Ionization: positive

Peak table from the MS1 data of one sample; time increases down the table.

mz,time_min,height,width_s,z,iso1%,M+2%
186.960,4.10,1.1e1,3,-,-,-
139.994,4.11,4.5e0,5,-,-,-
151.046,4.12,4.3e1,3,-,-,-
431.108,4.12,3.2e1,2,-,-,-
169.059,4.12,1.7e1,3,-,-,-
130.012,4.13,5.1e0,7,-,-,-
620.082,4.14,1.4e1,4,-,-,-
111.969,4.14,5.9e0,3,-,-,-
310.040,4.15,2.4e1,4,-,-,-
665.113,4.15,1.7e1,5,-,-,-
594.108,4.15,1.1e1,3,-,-,-
664.079,4.16,3.4e1,4,-,-,-
591.622,4.16,2.2e1,3,-,-,-
666.094,4.16,7.1e0,6,-,-,-
592.115,4.17,2.7e1,4,-,-,-
331.062,4.17,9.1e0,5,-,-,-
549.151,4.17,8.1e0,4,-,-,-
142.969,4.17,6.1e0,3,-,-,-
155.010,4.18,2.7e1,10,-,-,-
567.413,4.18,1.6e1,2,-,-,-
171.998,4.18,7.1e0,8,-,-,-
112.964,4.19,1.1e1,5,-,-,-
102.014,4.19,5.1e0,4,-,-,-
186.967,4.19,2.0e1,5,-,-,-
169.983,4.21,8.1e0,7,-,-,-
185.984,4.22,1.3e1,3,-,-,-
145.938,4.22,9.1e0,7,-,-,-
155.006,4.23,3.3e1,9,-,-,-
128.959,4.23,3.2e1,11,-,-,-
634.245,4.23,2.3e1,4,-,-,-
111.024,4.25,3.6e1,12,-,-,-
611.181,4.25,4.5e1,3,-,-,-
130.972,4.25,2.8e1,10,-,-,-
201.016,4.25,1.8e1,4,-,-,-
612.196,4.25,1.5e1,3,-,-,-
487.067,4.26,5.1e0,4,-,-,-
449.124,4.27,3.1e1,5,-,-,-
182.996,4.28,1.1e1,4,-,-,-
1244.263,4.29,4.6e1,3,-,-,-
618.185,4.29,2.1e1,5,-,-,-
594.175,4.30,1.1e1,6,-,-,-
110.025,4.30,1.0e1,13,-,-,-
100.510,4.30,9.1e0,10,-,-,-
143.964,4.30,9.1e0,4,-,-,-
151.049,4.30,7.7e0,6,-,-,-
325.058,4.30,2.1e1,5,-,-,-
536.235,4.30,2.0e1,3,-,-,-
107.076,4.31,7.1e0,6,-,-,-
340.078,4.32,7.1e0,5,-,-,-
128.956,4.33,3.7e1,10,-,-,-
102.096,4.35,2.8e1,32,-,-,-
185.994,4.35,1.7e1,5,-,-,-
115.969,4.35,9.4e0,7,-,-,-
130.976,4.38,3.3e1,9,-,-,-
114.977,4.38,1.0e1,6,-,-,-
780.189,4.38,8.6e0,4,-,-,-
147.052,4.39,1.3e1,3,-,-,-
197.088,4.40,2.2e1,3,-,-,-
201.018,4.40,1.9e1,8,-,-,-
771.215,4.41,2.0e1,4,-,-,-
819.215,4.42,4.5e1,5,-,-,-
840.131,4.42,3.8e1,3,-,-,-
786.210,4.42,2.1e1,4,-,-,-
664.092,4.43,1.5e1,4,-,-,-
759.617,4.43,1.4e1,2,-,-,-
579.187,4.46,2.6e1,3,-,-,-
528.297,4.46,9.1e0,3,-,-,-
112.966,4.46,7.2e0,6,-,-,-
111.987,4.47,1.2e1,18,-,-,-
580.183,4.48,1.0e1,5,-,-,-
112.017,4.49,1.3e1,9,-,-,-
536.231,4.51,1.2e1,4,-,-,-
610.170,4.52,6.1e0,4,-,-,-
565.171,4.53,3.6e1,4,-,-,-
201.017,4.53,2.0e1,5,-,-,-
596.187,4.54,4.4e1,5,-,-,-
279.180,4.54,4.3e1,4,-,-,-
579.177,4.54,2.5e1,5,-,-,-
577.154,4.55,1.6e1,7,-,-,-
597.179,4.56,1.6e1,5,-,-,-
100.512,4.56,1.0e1,9,-,-,-
128.956,4.57,4.0e1,22,-,-,-
111.983,4.57,8.3e0,4,-,-,-
579.187,4.58,1.9e1,4,-,-,-
114.973,4.59,1.0e1,6,-,-,-
142.974,4.59,8.1e0,4,-,-,-
143.966,4.59,7.1e0,6,-,-,-
137.973,4.59,5.1e0,5,-,-,-
787.228,4.60,3.4e1,4,-,-,-
110.022,4.60,1.6e1,11,-,-,-
370.254,4.62,1.3e1,3,-,-,-
107.071,4.63,7.1e0,3,-,-,-
347.177,4.63,3.7e1,5,-,-,-
155.005,4.63,3.2e1,16,-,-,-
437.994,4.64,1.5e1,4,-,-,-
156.971,4.64,6.9e0,5,-,-,-
758.221,4.65,3.5e1,3,-,-,-
137.062,4.66,1.7e1,5,-,-,-
610.184,4.67,1.1e1,5,-,-,-
788.225,4.68,2.7e1,3,-,-,-
